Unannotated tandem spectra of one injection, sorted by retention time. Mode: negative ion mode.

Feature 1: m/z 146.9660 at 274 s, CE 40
61.9883 <999>

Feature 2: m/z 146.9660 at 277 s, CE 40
61.9883 <999>

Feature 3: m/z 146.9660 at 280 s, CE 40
61.9883 <999>

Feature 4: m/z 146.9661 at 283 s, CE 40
61.9883 <999>

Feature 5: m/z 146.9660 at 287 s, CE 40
61.9883 <999>

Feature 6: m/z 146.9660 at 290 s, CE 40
61.9883 <999>

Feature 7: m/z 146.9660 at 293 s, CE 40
61.9883 <999>

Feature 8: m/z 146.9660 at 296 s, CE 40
61.9883 <999>

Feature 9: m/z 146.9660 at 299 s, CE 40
61.9883 <999>

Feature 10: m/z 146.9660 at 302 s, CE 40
61.9882 <999>

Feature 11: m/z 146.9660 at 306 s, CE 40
61.9883 <999>

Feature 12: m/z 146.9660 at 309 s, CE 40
61.9883 <999>

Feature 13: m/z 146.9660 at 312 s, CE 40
61.9883 <999>

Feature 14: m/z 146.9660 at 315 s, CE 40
61.9883 <999>

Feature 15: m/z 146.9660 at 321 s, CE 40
61.9883 <999>

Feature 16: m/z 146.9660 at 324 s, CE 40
61.9883 <999>

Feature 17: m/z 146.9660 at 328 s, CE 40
61.9883 <999>

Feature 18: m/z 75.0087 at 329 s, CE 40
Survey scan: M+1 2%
55.1010 <69> | 72.9932 <77> | 75.0087 <999>

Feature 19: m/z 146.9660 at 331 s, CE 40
61.9883 <999>

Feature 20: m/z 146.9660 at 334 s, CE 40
61.9883 <999>

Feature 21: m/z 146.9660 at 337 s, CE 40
61.9883 <999>

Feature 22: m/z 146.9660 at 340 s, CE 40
61.9883 <999>

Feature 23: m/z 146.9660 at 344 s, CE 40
61.9883 <999>

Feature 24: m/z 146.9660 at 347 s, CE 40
61.9883 <999>

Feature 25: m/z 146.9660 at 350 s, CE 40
61.9883 <999>

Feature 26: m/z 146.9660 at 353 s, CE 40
61.9883 <999>

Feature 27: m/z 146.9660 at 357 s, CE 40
61.9883 <999>

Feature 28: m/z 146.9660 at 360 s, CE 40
61.9883 <999>

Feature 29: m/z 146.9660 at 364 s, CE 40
61.9883 <999>

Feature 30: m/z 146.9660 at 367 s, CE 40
61.9882 <999>

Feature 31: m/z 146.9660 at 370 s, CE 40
61.9883 <999>

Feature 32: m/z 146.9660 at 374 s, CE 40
61.9883 <999>

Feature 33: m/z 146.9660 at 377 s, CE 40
61.9883 <999>

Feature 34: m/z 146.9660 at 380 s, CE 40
61.9883 <999>

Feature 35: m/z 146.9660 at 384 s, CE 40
61.9883 <999>

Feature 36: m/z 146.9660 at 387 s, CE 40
61.9883 <999>

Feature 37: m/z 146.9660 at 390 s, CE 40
61.9882 <999>

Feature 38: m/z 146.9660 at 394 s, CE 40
61.9883 <999>

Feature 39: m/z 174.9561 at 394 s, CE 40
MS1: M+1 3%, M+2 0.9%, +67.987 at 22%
118.9663 <536> | 146.9613 <999> | 174.9564 <77>

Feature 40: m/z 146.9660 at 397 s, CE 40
61.9883 <999>

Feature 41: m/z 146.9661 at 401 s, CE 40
61.9883 <999>

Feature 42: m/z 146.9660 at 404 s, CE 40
61.9883 <999>

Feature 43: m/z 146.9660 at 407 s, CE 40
61.9883 <999>

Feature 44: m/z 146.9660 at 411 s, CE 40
61.9882 <999>

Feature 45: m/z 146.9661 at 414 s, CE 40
61.9883 <999>

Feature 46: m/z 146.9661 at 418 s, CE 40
61.9883 <999>

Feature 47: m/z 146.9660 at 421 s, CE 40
61.9883 <999>

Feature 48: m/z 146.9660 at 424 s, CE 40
61.9883 <999>

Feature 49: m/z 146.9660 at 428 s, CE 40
61.9883 <999>

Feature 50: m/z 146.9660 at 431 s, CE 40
61.9883 <999>

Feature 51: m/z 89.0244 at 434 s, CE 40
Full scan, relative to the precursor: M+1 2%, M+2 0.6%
71.3255 <30> | 89.0244 <999>

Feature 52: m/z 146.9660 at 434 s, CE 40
61.9882 <999>

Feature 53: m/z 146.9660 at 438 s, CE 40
61.9883 <999>

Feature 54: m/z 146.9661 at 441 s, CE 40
61.9883 <999>

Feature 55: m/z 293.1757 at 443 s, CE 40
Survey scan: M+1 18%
71.0138 <60> | 177.0920 <53> | 192.1154 <66> | 205.1230 <60> | 220.1468 <500> | 221.1546 <999> | 236.1052 <702> | 293.1758 <94>

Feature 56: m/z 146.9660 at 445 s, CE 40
61.9883 <999>

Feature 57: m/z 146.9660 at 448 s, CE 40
61.9883 <999>

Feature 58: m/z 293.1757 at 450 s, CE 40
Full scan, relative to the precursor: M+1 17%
54.9383 <26> | 71.0137 <55> | 104.9120 <29> | 159.1834 <26> | 177.0925 <60> | 181.0179 <28> | 192.1154 <54> | 205.1237 <59> | 208.2466 <34> | 220.1469 <411> | 221.1546 <999> | 236.1053 <585> | 263.0833 <31> | 293.1765 <79>

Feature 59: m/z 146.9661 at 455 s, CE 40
51.9449 <22> | 61.9883 <999> | 63.9403 <21> | 102.9459 <22>

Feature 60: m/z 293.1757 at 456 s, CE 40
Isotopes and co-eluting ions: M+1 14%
71.0137 <76> | 84.9872 <22> | 130.0340 <20> | 177.0917 <61> | 192.1156 <84> | 205.1232 <48> | 208.2477 <30> | 220.1468 <490> | 221.1546 <999> | 236.1053 <777> | 293.1755 <135>

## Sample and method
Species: Mus musculus
Instrument: Thermo Q Exactive HF hybrid Orbitrap
Preparation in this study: Tissue homogenized in methanol-acetonitrile-water, freeze-dried, redissolved in 50% methanol; UPLC BEH C18 with Q Exactive HF, positive and negative mode, DDA MS1 120,000 resolution, m/z 70-1050.
Genotype: wild type
Time: 2 days
Material: brown adipose tissue
Treatment: cold exposure 4 C
Method: negative mode, BEH C18
Project: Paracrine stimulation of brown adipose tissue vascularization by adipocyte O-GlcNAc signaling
